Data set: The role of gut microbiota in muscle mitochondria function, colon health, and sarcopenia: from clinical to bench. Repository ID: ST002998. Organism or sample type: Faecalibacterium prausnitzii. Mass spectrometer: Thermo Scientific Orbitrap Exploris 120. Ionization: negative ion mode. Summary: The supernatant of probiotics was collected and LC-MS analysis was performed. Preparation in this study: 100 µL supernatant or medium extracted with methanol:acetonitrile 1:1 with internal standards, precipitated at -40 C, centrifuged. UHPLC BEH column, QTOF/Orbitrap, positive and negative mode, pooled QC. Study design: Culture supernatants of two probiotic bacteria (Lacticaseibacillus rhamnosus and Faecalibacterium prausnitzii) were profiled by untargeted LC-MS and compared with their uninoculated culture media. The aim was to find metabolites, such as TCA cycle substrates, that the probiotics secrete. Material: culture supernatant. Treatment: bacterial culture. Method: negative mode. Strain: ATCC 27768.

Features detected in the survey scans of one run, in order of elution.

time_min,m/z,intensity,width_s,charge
0.36,225.1,1.2e6,3,-
0.36,535.3,8.2e5,3,-
0.36,238.1,3.3e5,7,-
0.36,329.2,2.4e5,5,-
0.36,360.1,1.2e5,4,-
0.37,293.1,1.0e6,5,-
0.38,341.1,9.6e5,5,-
0.38,363.1,3.6e5,5,-
0.38,553.2,1.9e5,3,-
0.39,90.0,3.4e5,19,-
0.39,362.1,3.3e5,3,-
0.40,315.1,1.9e6,3,-
0.40,74.0,1.9e5,7,-
0.40,322.1,1.1e5,3,-
0.41,155.1,1.5e6,4,-
0.41,80.0,7.5e5,7,-
0.41,114.0,6.3e5,5,-
0.42,232.0,2.8e6,3,-
0.42,281.2,2.4e6,2,-
0.42,379.3,1.5e6,2,-
0.42,543.4,1.3e6,3,-
0.42,181.1,1.2e6,5,-
0.42,178.1,1.2e6,3,-
0.42,381.1,1.1e6,3,-
0.42,173.1,9.5e5,3,-
0.42,226.1,9.0e5,7,-
0.42,337.2,7.5e5,3,-
0.42,134.0,6.6e5,3,-
0.42,206.1,6.2e5,5,-
0.42,365.3,5.9e5,2,-
0.42,269.2,4.1e5,2,-
0.42,354.1,3.8e5,2,-
0.42,160.0,3.8e5,9,-
0.42,263.0,3.6e5,3,-
0.42,120.0,1.5e5,5,-
0.43,227.2,2.7e6,3,-
0.43,83.0,2.2e6,3,-
0.43,172.1,2.1e6,3,-
0.43,128.9,2.0e6,3,-
0.43,102.0,1.7e6,3,-
0.43,515.3,1.2e6,2,-
0.43,154.0,1.2e6,3,-
0.43,191.1,1.1e6,3,-
0.43,389.1,9.8e5,4,-
0.43,237.1,8.0e5,5,-
0.43,212.1,7.1e5,6,-
0.43,95.9,5.9e5,3,-
0.43,227.1,4.8e5,5,-
0.43,122.1,4.3e5,2,-
0.45,198.1,2.2e6,3,-
0.45,231.1,2.2e6,3,-
0.45,189.0,2.0e6,4,-
0.45,94.0,1.9e6,2,-
0.45,113.0,1.4e6,6,-
0.45,177.0,1.3e6,5,-
0.45,150.1,9.4e5,5,-
0.45,252.1,6.7e5,3,-
0.45,174.0,5.8e5,5,-
0.45,265.1,4.2e5,5,-
0.46,199.1,2.8e6,4,-
0.46,383.1,2.0e6,3,-
0.46,197.0,1.4e6,4,-
0.46,220.1,1.2e6,3,1
0.46,268.1,1.0e6,3,-
0.46,336.1,9.8e5,3,-
0.46,333.2,8.8e5,3,-
0.46,211.1,8.6e5,5,-
0.46,245.1,8.3e5,6,-
0.46,251.1,7.1e5,5,-
0.46,210.1,6.4e5,3,-
0.46,209.0,6.2e5,7,-
0.47,129.1,2.6e6,3,-
0.47,254.1,2.3e6,3,-
0.47,165.0,2.1e6,7,-
0.47,236.1,1.6e6,4,-
0.47,202.1,1.2e6,3,-
0.47,541.2,1.0e6,4,-
0.47,221.1,9.8e5,3,-
0.47,239.1,8.6e5,3,-
0.47,135.0,6.3e5,5,-
0.48,271.2,2.5e6,3,-
0.48,382.1,1.9e6,3,-
0.48,355.1,9.2e5,3,-
0.48,409.1,6.9e5,6,-
0.48,439.2,4.1e5,7,-
0.48,119.0,4.1e5,7,-
0.49,123.1,1.1e6,4,-
0.49,194.0,6.3e5,11,-
0.50,428.1,2.1e6,3,1
0.50,341.1,2.0e6,4,-
0.50,182.8,1.5e6,3,-
0.50,249.0,9.2e5,7,-
0.50,184.8,7.1e5,3,-
0.50,609.2,6.5e5,2,-
0.50,340.1,4.7e5,3,-
0.50,375.1,3.2e5,3,-
0.50,296.1,2.3e5,5,-
0.51,317.1,2.7e6,4,-
0.51,304.1,1.0e6,3,-
0.51,180.8,8.5e5,3,-
